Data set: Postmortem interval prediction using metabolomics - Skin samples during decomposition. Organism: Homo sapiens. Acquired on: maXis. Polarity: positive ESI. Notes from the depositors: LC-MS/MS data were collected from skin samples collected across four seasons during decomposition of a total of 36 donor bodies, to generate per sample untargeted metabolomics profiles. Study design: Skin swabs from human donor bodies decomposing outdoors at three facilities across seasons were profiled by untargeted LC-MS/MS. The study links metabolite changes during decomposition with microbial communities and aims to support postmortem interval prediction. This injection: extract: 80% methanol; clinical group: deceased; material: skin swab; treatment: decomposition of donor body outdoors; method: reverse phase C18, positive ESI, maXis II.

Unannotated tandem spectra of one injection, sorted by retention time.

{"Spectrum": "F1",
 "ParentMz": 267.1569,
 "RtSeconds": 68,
 "mzs": [109.095, 165.128, 249.139, 249.163, 267.160],
 "intensities": [10, 12, 12, 5, 100]}

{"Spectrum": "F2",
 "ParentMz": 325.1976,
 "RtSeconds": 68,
 "mzs": [105.035, 111.115, 149.126, 163.141, 178.155, 181.067, 187.061, 193.190, 197.018, 260.879, 265.253, 276.140, 283.254],
 "intensities": [74, 69, 59, 27, 73, 54, 42, 50, 100, 73, 65, 64, 58]}

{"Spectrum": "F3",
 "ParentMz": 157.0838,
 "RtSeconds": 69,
 "mzs": [114.963, 124.994, 133.957, 139.112, 157.082],
 "intensities": [11, 9, 9, 6, 100]}

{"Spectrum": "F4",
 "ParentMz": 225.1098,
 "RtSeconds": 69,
 "mzs": [119.037, 128.080, 143.039, 160.029, 182.118, 197.018, 206.074, 207.140, 209.158, 218.033, 225.111],
 "intensities": [15, 36, 20, 19, 29, 5, 13, 13, 15, 25, 100]}

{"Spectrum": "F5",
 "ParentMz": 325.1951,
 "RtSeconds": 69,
 "mzs": [115.080, 149.052, 168.994, 187.039, 189.044, 202.012, 231.076, 238.967, 268.227, 273.033, 283.038, 291.218, 323.073, 325.198],
 "intensities": [23, 23, 12, 14, 19, 13, 22, 19, 16, 16, 12, 10, 14, 100]}

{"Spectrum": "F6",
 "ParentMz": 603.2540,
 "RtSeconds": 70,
 "mzs": [175.994, 233.082, 261.120, 262.126, 286.049, 337.087, 338.108, 365.016, 365.075, 365.128, 366.102, 366.140, 367.139, 410.083],
 "intensities": [15, 16, 18, 14, 16, 16, 15, 19, 18, 100, 26, 79, 15, 14]}

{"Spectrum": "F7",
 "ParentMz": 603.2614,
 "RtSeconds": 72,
 "mzs": [241.069, 261.107, 262.102, 267.037, 291.087, 327.055, 337.107, 365.017, 365.043, 365.138, 366.136, 409.019, 429.023, 593.944],
 "intensities": [6, 24, 7, 7, 9, 8, 10, 6, 6, 100, 11, 7, 7, 8]}

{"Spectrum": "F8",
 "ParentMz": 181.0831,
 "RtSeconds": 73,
 "mzs": [95.006, 105.023, 105.043, 109.101, 123.114, 137.138, 159.971, 169.008, 175.989, 177.970, 181.085],
 "intensities": [10, 11, 18, 14, 5, 8, 24, 18, 11, 9, 100]}

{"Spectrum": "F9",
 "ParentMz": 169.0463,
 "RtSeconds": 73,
 "mzs": [122.068, 123.110, 139.038, 141.051, 150.933, 151.085],
 "intensities": [37, 51, 60, 100, 62, 78]}

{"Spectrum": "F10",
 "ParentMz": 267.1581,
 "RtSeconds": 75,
 "mzs": [167.109, 182.037, 189.047, 209.192, 211.074, 245.038, 249.085, 249.150, 251.203],
 "intensities": [66, 23, 100, 17, 49, 66, 81, 54, 91]}

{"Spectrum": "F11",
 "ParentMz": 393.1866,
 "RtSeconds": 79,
 "mzs": [105.036, 183.091, 183.886, 203.029, 208.061, 233.078, 234.011, 234.073, 235.050, 261.124, 313.087, 327.228, 347.179, 391.215],
 "intensities": [5, 10, 6, 5, 5, 100, 5, 12, 9, 7, 5, 4, 3, 3]}

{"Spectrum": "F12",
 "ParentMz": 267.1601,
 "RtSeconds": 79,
 "mzs": [97.095, 151.041, 183.020, 189.063, 195.098, 197.039, 215.003, 221.157, 227.121, 245.029, 249.145, 250.151, 265.254],
 "intensities": [100, 71, 66, 43, 42, 34, 49, 58, 71, 82, 68, 100, 97]}

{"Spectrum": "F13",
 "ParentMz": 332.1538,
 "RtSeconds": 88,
 "mzs": [105.007, 105.028, 105.033, 124.054, 149.054, 150.063, 150.940, 282.954, 315.122],
 "intensities": [13, 4, 6, 6, 100, 11, 3, 3, 9]}

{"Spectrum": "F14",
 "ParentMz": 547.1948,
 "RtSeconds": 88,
 "mzs": [233.076, 251.002, 251.131, 261.088, 289.072, 327.156, 336.905, 337.107, 338.111, 339.080, 339.109, 389.032, 502.846, 545.240],
 "intensities": [16, 3, 2, 3, 3, 3, 3, 100, 23, 4, 3, 2, 3, 2]}

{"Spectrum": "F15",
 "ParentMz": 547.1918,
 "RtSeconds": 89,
 "mzs": [233.082, 261.119, 337.046, 337.106, 338.109, 339.112],
 "intensities": [15, 3, 5, 100, 29, 6]}

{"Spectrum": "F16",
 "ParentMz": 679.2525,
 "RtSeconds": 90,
 "mzs": [336.982, 337.104, 338.078, 338.114, 365.032, 365.065, 365.136, 366.145, 367.138],
 "intensities": [2, 51, 2, 9, 4, 8, 100, 31, 3]}

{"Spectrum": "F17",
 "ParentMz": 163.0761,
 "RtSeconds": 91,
 "mzs": [105.034, 163.075],
 "intensities": [19, 100]}

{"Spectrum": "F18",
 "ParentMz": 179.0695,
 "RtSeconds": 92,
 "mzs": [178.039, 178.060, 179.070, 179.109],
 "intensities": [44, 48, 100, 19]}

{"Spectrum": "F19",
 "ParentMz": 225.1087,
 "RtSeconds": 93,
 "mzs": [105.025, 190.046, 206.089, 207.132, 225.109],
 "intensities": [18, 12, 13, 13, 100]}

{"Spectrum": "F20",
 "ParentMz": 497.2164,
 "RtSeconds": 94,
 "mzs": [101.947, 123.091, 169.127, 179.000, 251.971, 261.107, 269.130, 337.042, 337.105, 338.103, 365.105, 366.139, 413.909, 463.058],
 "intensities": [3, 4, 3, 3, 3, 13, 3, 7, 100, 25, 3, 3, 3, 3]}

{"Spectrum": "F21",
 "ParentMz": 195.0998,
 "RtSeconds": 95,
 "mzs": [179.073, 195.101],
 "intensities": [5, 100]}

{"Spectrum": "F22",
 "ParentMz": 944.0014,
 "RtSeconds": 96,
 "mzs": [160.017, 338.077, 398.832, 416.081, 478.038, 527.930, 528.074, 677.800, 686.911, 694.991, 731.943, 776.922, 812.192, 944.003],
 "intensities": [4, 9, 10, 9, 11, 7, 11, 6, 8, 9, 4, 5, 9, 100]}

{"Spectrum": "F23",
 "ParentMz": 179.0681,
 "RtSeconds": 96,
 "mzs": [109.067, 120.051, 137.050],
 "intensities": [100, 48, 38]}

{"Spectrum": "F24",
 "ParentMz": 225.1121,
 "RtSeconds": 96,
 "mzs": [81.914, 97.036, 97.991, 153.135, 161.098, 180.946, 184.992],
 "intensities": [26, 17, 71, 93, 100, 45, 90]}

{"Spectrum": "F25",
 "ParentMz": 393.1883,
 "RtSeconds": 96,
 "mzs": [165.054, 173.004, 181.041, 181.087, 183.081, 183.110, 232.062, 233.079, 234.042, 234.081, 235.092, 239.095, 263.069, 345.139],
 "intensities": [5, 5, 4, 5, 3, 7, 4, 100, 6, 12, 7, 5, 7, 4]}

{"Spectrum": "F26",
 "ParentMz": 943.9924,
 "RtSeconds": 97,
 "mzs": [175.987, 229.969, 316.973, 319.916, 322.198, 397.919, 491.120, 593.110, 669.020, 732.871, 780.969, 902.946, 941.461, 943.995],
 "intensities": [7, 8, 6, 4, 7, 4, 5, 5, 5, 9, 6, 4, 10, 100]}

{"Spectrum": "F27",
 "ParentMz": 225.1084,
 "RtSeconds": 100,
 "mzs": [147.991, 181.037, 182.130, 194.086, 209.109],
 "intensities": [69, 63, 76, 56, 100]}

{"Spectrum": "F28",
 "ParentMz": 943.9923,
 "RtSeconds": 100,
 "mzs": [163.076, 234.927, 294.931, 402.941, 423.051, 439.002, 454.922, 469.148, 487.141, 652.504, 719.053, 742.855, 831.113, 943.993],
 "intensities": [8, 6, 6, 8, 8, 8, 5, 10, 8, 6, 6, 8, 8, 100]}

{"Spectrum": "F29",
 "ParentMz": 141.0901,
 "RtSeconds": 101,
 "mzs": [95.088, 96.059, 97.030, 97.054, 113.097, 114.093, 123.079, 131.977, 141.088],
 "intensities": [26, 12, 7, 10, 22, 7, 19, 11, 100]}

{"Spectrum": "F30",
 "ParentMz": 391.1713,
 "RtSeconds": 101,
 "mzs": [113.130, 149.018, 181.067, 191.064, 231.071, 233.039, 233.080, 234.069, 234.109, 249.139, 269.120, 285.051, 389.061, 389.218],
 "intensities": [7, 7, 5, 5, 5, 10, 100, 13, 5, 6, 5, 7, 5, 5]}

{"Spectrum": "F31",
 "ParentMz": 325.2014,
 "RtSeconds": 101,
 "mzs": [92.033, 97.049, 105.032, 149.069, 164.905, 167.070, 169.052, 169.080, 171.013, 187.024, 193.113, 233.067, 277.097, 325.200],
 "intensities": [14, 21, 26, 19, 14, 42, 17, 14, 18, 14, 14, 20, 34, 100]}

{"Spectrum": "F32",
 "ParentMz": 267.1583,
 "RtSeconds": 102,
 "mzs": [106.030, 125.071, 193.048, 199.094, 210.038, 213.160, 215.024, 216.942, 218.081, 221.034, 238.029, 265.101, 265.178, 267.159],
 "intensities": [15, 14, 25, 14, 20, 15, 23, 16, 18, 13, 15, 11, 21, 100]}

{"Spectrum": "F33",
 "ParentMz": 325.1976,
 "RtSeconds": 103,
 "mzs": [111.050, 129.089, 165.034, 168.140, 169.148, 183.086, 194.087, 199.033, 234.026, 266.259, 285.283, 307.057, 322.955, 323.145],
 "intensities": [35, 66, 59, 39, 66, 100, 60, 59, 36, 34, 64, 32, 36, 42]}

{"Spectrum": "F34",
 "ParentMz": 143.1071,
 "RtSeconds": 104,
 "mzs": [98.067, 107.085, 125.095, 126.087, 143.105],
 "intensities": [30, 17, 40, 15, 100]}

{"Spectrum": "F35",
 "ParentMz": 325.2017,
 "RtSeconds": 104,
 "mzs": [105.029, 120.940, 151.066, 183.065, 199.046, 225.068, 234.027, 236.818, 266.236, 277.095, 301.007, 303.132, 317.038, 325.205],
 "intensities": [22, 23, 28, 34, 31, 20, 22, 18, 19, 18, 32, 19, 23, 100]}

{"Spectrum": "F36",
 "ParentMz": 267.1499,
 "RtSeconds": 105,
 "mzs": [177.117, 181.062, 249.152, 249.193, 262.107, 265.118, 265.258],
 "intensities": [71, 91, 80, 64, 100, 95, 73]}

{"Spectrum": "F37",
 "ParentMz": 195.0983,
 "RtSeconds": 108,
 "mzs": [151.124, 152.066],
 "intensities": [83, 100]}

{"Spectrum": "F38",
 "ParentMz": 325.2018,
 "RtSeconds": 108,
 "mzs": [95.086, 97.100, 183.110, 207.051, 209.105, 219.022, 231.044, 242.084, 246.051, 286.044, 306.098, 323.143, 323.183, 325.199],
 "intensities": [18, 25, 17, 16, 12, 14, 16, 21, 19, 19, 15, 16, 16, 100]}

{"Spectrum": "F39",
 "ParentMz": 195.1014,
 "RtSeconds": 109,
 "mzs": [135.035, 139.076, 195.101],
 "intensities": [22, 7, 100]}

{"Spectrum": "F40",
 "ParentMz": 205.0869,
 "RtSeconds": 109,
 "mzs": [105.033, 168.096, 178.985, 189.124, 205.089],
 "intensities": [22, 5, 10, 17, 100]}

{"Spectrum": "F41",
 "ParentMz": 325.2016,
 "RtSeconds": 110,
 "mzs": [139.067, 169.044, 174.973, 181.079, 189.081, 214.204, 223.015, 264.060, 265.228, 284.263, 298.057, 301.099, 307.187, 323.077],
 "intensities": [77, 63, 82, 100, 78, 71, 51, 74, 46, 77, 77, 49, 58, 51]}

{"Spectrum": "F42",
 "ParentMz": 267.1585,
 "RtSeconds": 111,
 "mzs": [98.989, 165.095, 193.126, 205.070, 209.074, 214.995, 221.052, 233.137, 236.133, 263.086, 265.107, 265.148, 267.157],
 "intensities": [14, 19, 9, 19, 17, 5, 17, 17, 13, 14, 14, 13, 100]}

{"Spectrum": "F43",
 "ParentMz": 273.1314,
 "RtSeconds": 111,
 "mzs": [105.057, 118.022, 125.058, 149.048, 179.123, 215.080, 221.005, 249.001, 257.006, 273.130],
 "intensities": [5, 13, 10, 9, 11, 9, 21, 12, 12, 100]}

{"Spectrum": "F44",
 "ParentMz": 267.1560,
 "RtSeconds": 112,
 "mzs": [191.993, 229.074, 249.043, 249.096, 249.153, 249.171, 265.119, 265.235, 267.159],
 "intensities": [3, 22, 9, 10, 13, 12, 9, 14, 100]}

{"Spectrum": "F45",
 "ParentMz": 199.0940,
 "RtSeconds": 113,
 "mzs": [97.065, 124.080, 126.163, 141.951, 147.073, 155.060, 161.995, 175.979, 181.062, 181.084, 183.100, 193.039, 199.092],
 "intensities": [3, 5, 3, 5, 5, 4, 4, 4, 4, 7, 13, 5, 100]}

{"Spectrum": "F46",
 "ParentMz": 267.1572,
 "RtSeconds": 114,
 "mzs": [101.058, 105.034, 115.069, 162.096, 181.009, 183.100, 208.022, 209.115, 233.130, 249.134, 251.121, 253.006, 254.921, 267.158],
 "intensities": [23, 12, 16, 14, 15, 18, 18, 11, 17, 17, 20, 13, 14, 100]}

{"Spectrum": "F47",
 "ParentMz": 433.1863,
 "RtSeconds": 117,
 "mzs": [145.045, 150.063, 181.049, 202.975, 223.086, 224.089, 225.101, 232.995, 233.029, 233.078, 234.080, 261.110, 267.048, 308.994],
 "intensities": [4, 5, 5, 5, 16, 6, 9, 11, 9, 100, 22, 9, 3, 4]}

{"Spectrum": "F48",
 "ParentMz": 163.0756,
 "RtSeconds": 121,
 "mzs": [105.004, 105.036, 106.046, 139.974, 163.078],
 "intensities": [10, 19, 6, 5, 100]}

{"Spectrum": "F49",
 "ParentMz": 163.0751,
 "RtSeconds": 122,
 "mzs": [105.035, 105.069, 106.030, 163.072],
 "intensities": [17, 13, 17, 100]}

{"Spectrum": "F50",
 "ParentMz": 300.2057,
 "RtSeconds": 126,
 "mzs": [97.101, 133.006, 133.089, 134.088, 177.059, 177.110, 183.103, 195.130, 219.023, 238.124, 247.165, 249.079, 283.174, 284.180],
 "intensities": [4, 5, 7, 8, 5, 11, 5, 4, 6, 5, 5, 7, 100, 9]}

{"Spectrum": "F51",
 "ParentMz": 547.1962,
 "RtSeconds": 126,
 "mzs": [171.099, 173.071, 233.080, 234.083, 235.090, 337.036, 337.105, 338.106, 339.105],
 "intensities": [3, 2, 11, 3, 5, 4, 100, 22, 4]}

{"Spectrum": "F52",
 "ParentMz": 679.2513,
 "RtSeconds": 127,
 "mzs": [337.016, 337.101, 337.166, 338.036, 338.108, 365.058, 365.135, 366.139],
 "intensities": [3, 39, 2, 2, 10, 6, 100, 30]}

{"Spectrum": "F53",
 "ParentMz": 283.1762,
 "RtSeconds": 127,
 "mzs": [89.066, 107.060, 125.085, 133.086, 149.071, 149.105, 169.053, 195.125, 209.054, 239.151, 246.887, 247.239, 265.249, 281.107],
 "intensities": [59, 49, 49, 51, 60, 53, 70, 73, 83, 60, 50, 100, 61, 52]}

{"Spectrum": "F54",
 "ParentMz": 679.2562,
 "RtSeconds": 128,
 "mzs": [243.095, 337.028, 337.107, 338.110, 364.907, 365.137, 366.135, 367.124, 367.146, 376.073],
 "intensities": [3, 4, 69, 9, 2, 100, 27, 5, 4, 2]}

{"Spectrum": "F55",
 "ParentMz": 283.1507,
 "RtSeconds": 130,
 "mzs": [97.060, 97.103, 105.029, 111.085, 121.102, 149.142, 167.102, 177.102, 195.182, 209.093, 210.142, 265.254, 281.128, 283.149],
 "intensities": [10, 10, 13, 12, 10, 11, 10, 18, 11, 10, 10, 14, 20, 100]}

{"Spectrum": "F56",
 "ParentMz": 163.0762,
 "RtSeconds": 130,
 "mzs": [105.031, 163.075],
 "intensities": [46, 100]}

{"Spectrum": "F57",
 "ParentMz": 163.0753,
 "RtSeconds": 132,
 "mzs": [105.033, 163.075],
 "intensities": [15, 100]}

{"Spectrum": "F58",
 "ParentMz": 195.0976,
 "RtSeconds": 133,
 "mzs": [97.062, 110.078, 115.983, 136.044, 151.027, 151.044, 167.058, 179.066, 179.112],
 "intensities": [49, 100, 11, 67, 24, 93, 56, 92, 59]}

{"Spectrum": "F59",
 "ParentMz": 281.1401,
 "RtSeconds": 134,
 "mzs": [137.129, 153.057, 176.997, 183.062, 185.082, 221.069, 223.102, 225.055, 237.042, 259.009, 264.154, 265.242, 279.044, 281.138],
 "intensities": [15, 18, 20, 25, 56, 19, 21, 17, 16, 19, 15, 18, 20, 100]}

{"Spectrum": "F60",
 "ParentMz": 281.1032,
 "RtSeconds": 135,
 "mzs": [127.037, 185.073, 190.089, 195.118, 203.019, 219.104, 221.021, 235.100, 247.242, 260.034, 261.033, 263.090, 265.261, 268.076],
 "intensities": [50, 100, 31, 33, 34, 43, 31, 53, 33, 34, 47, 73, 35, 32]}

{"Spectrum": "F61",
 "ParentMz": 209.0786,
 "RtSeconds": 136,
 "mzs": [89.918, 99.039, 105.031, 133.094, 139.032, 149.050, 164.115, 179.041, 190.118, 191.098, 194.236, 196.043, 209.078],
 "intensities": [5, 5, 10, 7, 5, 15, 6, 6, 4, 6, 4, 8, 100]}

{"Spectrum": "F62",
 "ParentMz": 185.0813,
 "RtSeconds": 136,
 "mzs": [95.088, 111.119, 120.081, 126.093, 127.080, 149.100, 152.961, 153.059, 154.057, 155.028, 159.968, 167.109, 169.080, 185.081],
 "intensities": [7, 9, 6, 7, 8, 8, 7, 17, 10, 9, 5, 8, 9, 100]}

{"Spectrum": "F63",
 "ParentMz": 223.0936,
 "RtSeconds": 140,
 "mzs": [97.102, 105.033, 125.056, 137.074, 147.036, 165.076, 175.005, 183.957, 189.211, 203.059, 204.074, 205.096, 223.093],
 "intensities": [14, 12, 10, 12, 16, 12, 10, 13, 12, 10, 13, 19, 100]}

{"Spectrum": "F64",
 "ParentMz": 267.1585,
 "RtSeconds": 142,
 "mzs": [99.050, 109.101, 171.063, 190.048, 191.057, 207.128, 227.147, 231.095, 249.080, 249.122, 249.138, 251.197, 255.124, 265.115],
 "intensities": [28, 31, 37, 40, 33, 29, 36, 45, 31, 84, 100, 31, 38, 43]}

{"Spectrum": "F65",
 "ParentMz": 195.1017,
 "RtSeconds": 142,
 "mzs": [97.973, 105.036, 109.104, 150.066, 176.142, 177.097, 179.034],
 "intensities": [64, 100, 63, 81, 71, 59, 71]}

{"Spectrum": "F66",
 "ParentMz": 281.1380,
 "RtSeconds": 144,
 "mzs": [124.085, 161.135, 163.145, 204.052, 205.054, 207.148, 241.103, 249.162, 259.023, 265.143, 265.247, 279.097, 279.137, 281.134],
 "intensities": [14, 7, 7, 9, 11, 6, 6, 7, 8, 13, 8, 12, 12, 100]}

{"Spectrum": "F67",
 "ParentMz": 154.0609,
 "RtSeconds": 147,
 "mzs": [78.974, 82.972, 93.003, 93.029, 111.077, 125.066, 131.976, 135.035, 135.082, 136.084, 145.007],
 "intensities": [21, 89, 77, 92, 54, 96, 55, 55, 82, 100, 59]}

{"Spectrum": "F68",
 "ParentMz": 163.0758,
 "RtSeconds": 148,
 "mzs": [105.023, 105.035, 163.078],
 "intensities": [17, 19, 100]}

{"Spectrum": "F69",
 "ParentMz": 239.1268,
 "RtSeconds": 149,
 "mzs": [91.053, 95.085, 99.044, 117.094, 143.109, 163.071, 164.078, 169.106, 189.106, 193.121, 209.038, 211.203, 222.105, 223.130],
 "intensities": [9, 11, 18, 23, 12, 100, 24, 10, 11, 12, 9, 11, 12, 13]}

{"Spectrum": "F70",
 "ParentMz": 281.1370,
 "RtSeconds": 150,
 "mzs": [91.056, 96.044, 106.033, 137.096, 141.150, 149.134, 165.075, 206.033, 209.065, 261.194, 263.243, 265.142, 265.252, 281.136],
 "intensities": [3, 3, 3, 3, 3, 3, 3, 3, 3, 3, 3, 17, 8, 100]}

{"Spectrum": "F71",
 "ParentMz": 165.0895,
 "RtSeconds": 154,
 "mzs": [105.030, 106.033, 118.995, 121.060, 125.982, 145.014, 147.048, 147.073, 160.030, 162.019, 165.088],
 "intensities": [15, 6, 7, 3, 4, 10, 3, 6, 8, 6, 100]}

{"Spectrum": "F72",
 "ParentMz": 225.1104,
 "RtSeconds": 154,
 "mzs": [105.036, 125.081, 139.067, 149.135, 167.070, 167.098, 179.094, 194.996, 207.117, 207.137, 208.181, 219.094, 222.023, 225.114],
 "intensities": [7, 15, 8, 6, 8, 7, 6, 9, 5, 10, 6, 5, 6, 100]}

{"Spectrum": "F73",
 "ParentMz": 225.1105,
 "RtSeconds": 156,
 "mzs": [79.056, 99.046, 109.100, 123.084, 135.081, 143.104, 155.104, 161.136, 207.042, 207.101, 207.135, 209.153, 210.009, 225.107],
 "intensities": [19, 20, 20, 25, 23, 25, 18, 16, 18, 22, 26, 21, 23, 100]}

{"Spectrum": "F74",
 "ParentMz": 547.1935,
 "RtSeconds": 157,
 "mzs": [168.036, 181.053, 215.017, 233.083, 250.059, 299.116, 307.117, 337.052, 337.103, 338.116, 339.117, 365.138, 366.150, 499.305],
 "intensities": [2, 2, 2, 12, 2, 3, 2, 6, 100, 19, 5, 5, 3, 2]}

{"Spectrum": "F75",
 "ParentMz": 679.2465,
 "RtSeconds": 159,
 "mzs": [337.106, 338.108, 339.116, 339.155, 357.064, 365.036, 365.137, 366.064, 366.140, 367.138, 505.201],
 "intensities": [60, 9, 3, 3, 2, 3, 100, 2, 28, 4, 3]}

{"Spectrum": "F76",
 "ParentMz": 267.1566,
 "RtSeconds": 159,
 "mzs": [84.960, 159.110, 171.117, 173.083, 193.063, 208.100, 209.097, 215.032, 231.140, 249.124, 249.147, 250.106, 265.151, 267.154],
 "intensities": [2, 3, 2, 2, 2, 3, 2, 3, 3, 4, 7, 3, 5, 100]}

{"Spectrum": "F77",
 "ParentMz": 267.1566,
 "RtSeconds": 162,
 "mzs": [159.076, 167.067, 172.047, 187.067, 189.072, 190.093, 191.108, 204.079, 205.076, 219.090, 249.112, 250.113, 265.146, 267.155],
 "intensities": [2, 2, 2, 2, 2, 2, 3, 5, 4, 2, 92, 11, 4, 100]}

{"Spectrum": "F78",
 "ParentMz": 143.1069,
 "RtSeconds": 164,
 "mzs": [96.055, 97.102, 107.087, 125.097, 143.104],
 "intensities": [13, 15, 10, 84, 100]}

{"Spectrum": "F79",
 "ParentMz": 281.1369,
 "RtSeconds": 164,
 "mzs": [127.043, 154.062, 183.101, 189.080, 197.051, 223.062, 245.154, 245.236, 261.271, 263.125, 265.142, 271.081, 279.112, 281.138],
 "intensities": [9, 8, 9, 8, 7, 7, 8, 11, 9, 8, 15, 8, 15, 100]}

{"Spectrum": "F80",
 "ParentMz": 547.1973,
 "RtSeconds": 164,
 "mzs": [181.053, 233.077, 235.101, 262.096, 267.124, 269.183, 286.138, 309.104, 325.137, 335.156, 337.107, 337.194, 338.110, 365.131],
 "intensities": [3, 18, 4, 4, 3, 3, 3, 3, 3, 3, 100, 4, 27, 3]}

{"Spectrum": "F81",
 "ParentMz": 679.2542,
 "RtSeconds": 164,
 "mzs": [335.139, 337.105, 338.110, 364.998, 365.134, 366.136, 367.151],
 "intensities": [3, 47, 8, 2, 100, 18, 5]}

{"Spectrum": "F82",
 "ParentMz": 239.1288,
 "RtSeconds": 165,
 "mzs": [99.045, 105.030, 125.091, 137.050, 158.957, 163.047, 163.074, 164.059, 165.091, 167.038, 169.069, 181.076, 193.080, 223.140],
 "intensities": [15, 31, 28, 10, 14, 15, 100, 11, 18, 11, 10, 17, 14, 15]}

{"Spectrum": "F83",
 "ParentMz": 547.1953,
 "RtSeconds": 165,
 "mzs": [233.077, 234.084, 235.127, 237.107, 305.118, 307.167, 323.155, 337.103, 338.108, 339.098, 339.126, 355.164, 365.131, 545.188],
 "intensities": [18, 4, 2, 2, 2, 2, 2, 100, 16, 6, 2, 2, 3, 4]}

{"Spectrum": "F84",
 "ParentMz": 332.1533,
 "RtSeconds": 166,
 "mzs": [105.032, 149.059, 150.064, 151.062, 158.995, 167.065, 168.071, 181.056, 200.978, 221.066, 239.082, 255.097, 301.040, 315.137],
 "intensities": [16, 100, 12, 7, 8, 6, 7, 10, 7, 7, 8, 7, 8, 7]}

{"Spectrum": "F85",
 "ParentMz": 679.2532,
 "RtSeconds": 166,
 "mzs": [337.107, 337.154, 338.094, 365.134, 366.140, 367.155, 679.250],
 "intensities": [33, 2, 7, 100, 24, 2, 2]}

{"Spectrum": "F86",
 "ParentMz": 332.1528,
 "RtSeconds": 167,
 "mzs": [105.034, 149.059, 150.061, 171.142, 192.109, 211.079, 235.083, 237.072, 254.013, 254.120, 278.118, 291.054, 295.134, 315.148],
 "intensities": [8, 100, 11, 6, 6, 8, 7, 8, 5, 6, 5, 6, 21, 7]}

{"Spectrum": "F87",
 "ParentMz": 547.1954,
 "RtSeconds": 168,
 "mzs": [167.073, 233.080, 249.082, 291.112, 307.158, 323.137, 336.965, 337.105, 338.106, 339.041, 339.112, 354.142, 365.139, 369.029],
 "intensities": [3, 12, 2, 4, 4, 3, 3, 100, 20, 3, 4, 2, 4, 2]}

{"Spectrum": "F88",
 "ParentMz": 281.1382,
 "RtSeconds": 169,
 "mzs": [91.045, 121.028, 123.040, 142.051, 160.992, 163.087, 167.137, 183.100, 247.130, 265.108, 265.150, 266.145, 279.112, 281.138],
 "intensities": [9, 10, 22, 8, 14, 9, 9, 9, 11, 13, 22, 8, 17, 100]}

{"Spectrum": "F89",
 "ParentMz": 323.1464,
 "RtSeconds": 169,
 "mzs": [162.094, 183.109, 185.148, 186.983, 249.109, 268.847, 283.123, 287.150, 287.202, 296.115, 308.195, 321.104, 321.137, 323.149],
 "intensities": [10, 9, 8, 8, 9, 8, 8, 9, 12, 8, 10, 13, 12, 100]}

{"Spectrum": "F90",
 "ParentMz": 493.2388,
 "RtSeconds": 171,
 "mzs": [83.054, 123.045, 161.060, 233.080, 251.128, 261.112, 265.136, 266.148, 267.155, 268.163, 271.022, 283.087, 283.149, 337.099],
 "intensities": [17, 19, 12, 100, 53, 14, 57, 38, 36, 14, 12, 16, 66, 21]}

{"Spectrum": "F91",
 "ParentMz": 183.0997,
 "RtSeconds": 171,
 "mzs": [119.069, 123.068, 125.054, 140.066, 155.062, 159.958, 163.858, 165.075],
 "intensities": [41, 34, 43, 24, 43, 35, 30, 100]}
